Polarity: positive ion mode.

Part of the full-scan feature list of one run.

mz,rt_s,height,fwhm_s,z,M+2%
236.070,192,3.8e3,5,-,-
188.069,193,5.4e3,4,-,-
271.114,193,6.2e3,3,-,-
154.992,193,4.3e3,4,-,-
279.092,194,8.8e3,45,-,-
282.903,194,3.7e3,4,-,-
272.933,194,9.6e3,3,-,-
236.999,194,6.2e3,14,-,-
431.708,194,4.6e3,2,2,-
390.139,195,1.8e4,2,1,32
645.592,195,4.8e3,2,-,-
255.010,195,4.0e3,14,-,-
236.073,195,3.8e3,5,-,-
645.348,195,3.7e3,1,2,-
273.955,195,6.1e3,14,-,-
126.991,195,5.8e3,27,-,-
957.279,195,4.1e3,3,-,-
255.945,196,1.5e4,6,-,-
957.425,196,3.6e3,3,-,-
203.063,196,1.4e4,4,-,-
622.341,196,5.2e3,2,2,-
957.137,196,4.2e3,3,-,-
666.342,196,6.2e3,3,2,-
154.990,196,4.1e3,37,-,-
115.962,196,4.0e3,8,-,-
218.977,196,5.1e3,13,-,-
553.780,197,7.3e3,3,-,-
737.706,197,3.8e3,3,3,-
553.531,197,6.7e3,3,2,-
256.954,197,4.0e3,16,-,-
282.907,197,3.6e3,3,-,-
299.109,198,2.1e4,2,1,-
215.093,198,6.3e3,84,-,-
819.153,199,2.3e4,3,-,-
745.046,199,7.9e3,2,-,-
683.045,199,4.5e3,3,-,-
744.867,199,1.7e4,4,-,-
819.352,199,1.5e4,2,-,-
910.167,199,1.1e4,4,-,-
910.274,199,8.5e3,4,-,-
744.683,199,2.3e4,4,-,-
285.131,199,1.8e4,2,-,-
909.940,199,1.5e4,4,-,-
682.708,199,1.2e4,2,-,-
682.879,199,8.5e3,4,-,-
822.945,199,3.6e3,4,-,-
185.114,200,2.6e4,3,-,-
909.718,200,8.0e3,2,3,-
247.086,200,4.7e3,2,-,-
851.970,200,4.5e3,2,-,-
705.478,200,2.0e4,2,-,-
432.260,200,4.9e3,2,-,-
944.293,200,3.8e3,2,-,-
236.073,200,3.7e3,4,-,-
769.522,200,2.5e4,2,-,-
650.981,200,1.9e4,4,-,-
651.132,200,1.5e4,3,-,-
651.288,200,8.5e3,3,-,-
272.933,201,9.3e3,12,-,-
944.063,201,4.7e3,5,-,-
240.150,201,2.4e4,2,1,-
255.942,201,1.4e4,2,-,-
279.092,201,9.5e3,60,1,-
745.054,201,5.6e3,2,-,-
944.180,201,5.2e3,5,-,-
848.267,201,3.8e3,3,-,-
772.783,201,5.9e3,2,-,-
849.865,201,5.8e3,4,-,-
771.244,201,4.4e3,4,-,-
952.523,201,3.6e3,4,-,-
939.851,201,2.6e4,5,3,-
769.613,201,1.9e4,3,-,-
846.467,201,1.2e4,5,-,-
536.784,201,4.6e3,2,-,-
738.391,201,3.7e3,1,-,-
952.736,201,3.5e3,3,-,-
846.370,202,2.0e4,5,-,-
940.292,202,1.5e4,4,-,-
705.561,202,1.1e4,3,-,-
944.288,202,4.8e3,3,-,-
942.395,202,5.5e3,3,1,78
594.546,202,4.8e3,3,-,-
594.296,202,4.6e3,3,-,-
255.945,202,1.4e4,3,-,-
257.135,202,4.5e3,4,-,-
341.132,203,4.4e3,2,-,-
830.660,203,1.5e4,2,-,-
272.936,203,8.8e3,2,-,-
754.963,204,2.2e4,3,-,-
922.619,204,1.8e4,3,-,-
922.395,204,1.8e4,4,3,-
922.842,204,1.2e4,4,-,-
922.948,204,7.3e3,3,-,-
830.850,204,6.4e3,2,-,-
834.355,204,4.5e3,2,-,-
991.375,204,1.9e4,5,-,-
922.507,204,1.9e4,4,-,-
933.237,204,1.5e4,2,-,-
692.389,204,6.4e3,3,-,-
268.087,205,4.0e3,2,-,-
991.252,205,2.3e4,4,-,-
402.251,205,1.3e4,1,1,-
881.283,205,1.1e4,3,-,-
388.193,205,1.2e4,2,2,-
203.064,206,1.8e4,3,1,-
257.975,206,5.0e3,5,-,-
324.173,207,5.2e3,2,-,-
236.070,207,3.7e3,3,-,-
199.188,207,5.4e3,26,-,-
775.357,208,1.2e4,3,-,-
904.664,208,4.6e3,2,-,-
834.994,209,1.0e4,3,-,-
835.151,209,8.7e3,4,-,-
229.139,209,6.9e3,2,-,-
282.907,209,4.2e3,3,-,-
304.248,209,1.0e4,2,-,-
678.695,209,4.6e3,4,-,-
273.958,209,5.2e3,3,-,-
255.010,209,3.9e3,4,-,-
236.999,210,6.4e3,4,-,-
775.785,210,4.1e3,3,-,-
331.206,210,1.1e4,4,-,-
98.984,211,5.9e3,2,-,-
316.054,211,2.0e4,2,-,-
318.876,211,1.3e4,1,-,-
231.907,211,9.3e3,13,-,-
273.955,211,9.1e3,8,-,-
280.096,211,8.8e3,2,-,-
90.526,211,5.1e3,105,-,-
761.583,211,4.1e3,13,-,-
255.945,212,1.6e4,10,-,-
156.041,212,1.2e4,272,2,-
272.933,212,9.4e3,2,-,-
171.149,213,2.3e4,2,-,-
544.026,213,6.5e3,2,2,-
236.999,213,6.4e3,4,-,-
724.700,213,4.7e3,2,3,-
543.773,213,5.1e3,2,2,-
278.027,213,3.6e3,11,-,-
678.568,214,8.3e3,3,-,-
678.771,214,7.4e3,3,-,-
847.970,214,5.9e3,3,-,-
678.373,214,5.3e3,2,-,-
848.213,214,5.3e3,2,-,-
678.970,214,4.9e3,2,-,-
648.764,214,3.6e3,2,2,-
848.461,214,3.6e3,2,-,-
621.391,214,3.5e3,2,-,-
705.580,214,3.5e3,3,-,-
279.096,214,8.3e3,2,-,-
286.203,214,3.6e3,2,-,-
104.008,215,3.9e3,127,-,-
786.607,215,3.5e3,3,-,-
714.854,216,8.4e3,2,2,-
73.532,216,4.5e3,117,-,-
695.882,216,1.8e4,2,2,-
476.907,216,1.2e4,2,3,-
706.873,216,8.2e3,2,2,-
236.168,216,6.4e3,2,-,-
255.942,216,1.4e4,2,-,-
613.346,216,5.0e3,2,2,-
607.551,217,5.4e3,2,-,-
607.298,217,5.0e3,2,2,-
217.104,217,6.4e3,3,-,-
295.046,217,5.6e3,2,-,-
149.060,217,1.7e4,2,-,-
199.129,217,7.8e3,1,-,-
282.903,217,3.8e3,10,-,-
646.323,218,2.1e4,3,2,-
255.945,218,1.4e4,7,-,-
237.002,218,6.4e3,2,-,-
312.155,218,5.3e3,2,-,-
656.061,218,5.2e3,3,-,-
525.253,218,4.4e3,2,-,-
524.852,218,4.3e3,2,-,-
655.810,218,3.7e3,3,-,-
861.420,218,8.6e3,3,3,-
312.150,218,6.7e3,2,-,-
525.052,218,4.6e3,3,-,-
371.266,218,8.2e3,24,-,-
705.588,219,3.6e3,10,1,-
272.933,219,9.5e3,12,-,-
255.010,219,4.1e3,29,-,-
331.206,219,1.6e4,2,1,-
176.554,219,4.8e3,28,-,-
234.206,219,4.8e3,3,-,-
921.904,219,4.3e3,2,-,-
703.573,219,1.1e4,21,-,-
236.999,219,7.1e3,30,-,-
257.975,220,4.8e3,2,-,-
282.907,220,3.9e3,2,-,-
371.765,220,3.7e3,22,-,-
884.676,221,1.7e4,2,-,-
884.480,221,1.5e4,2,1,-
737.236,221,1.3e4,3,3,-
705.578,221,4.0e3,2,-,-
743.903,221,3.9e3,3,-,-
256.954,221,3.9e3,10,-,-
737.403,221,1.9e4,2,-,-
884.882,221,1.6e4,3,-,-
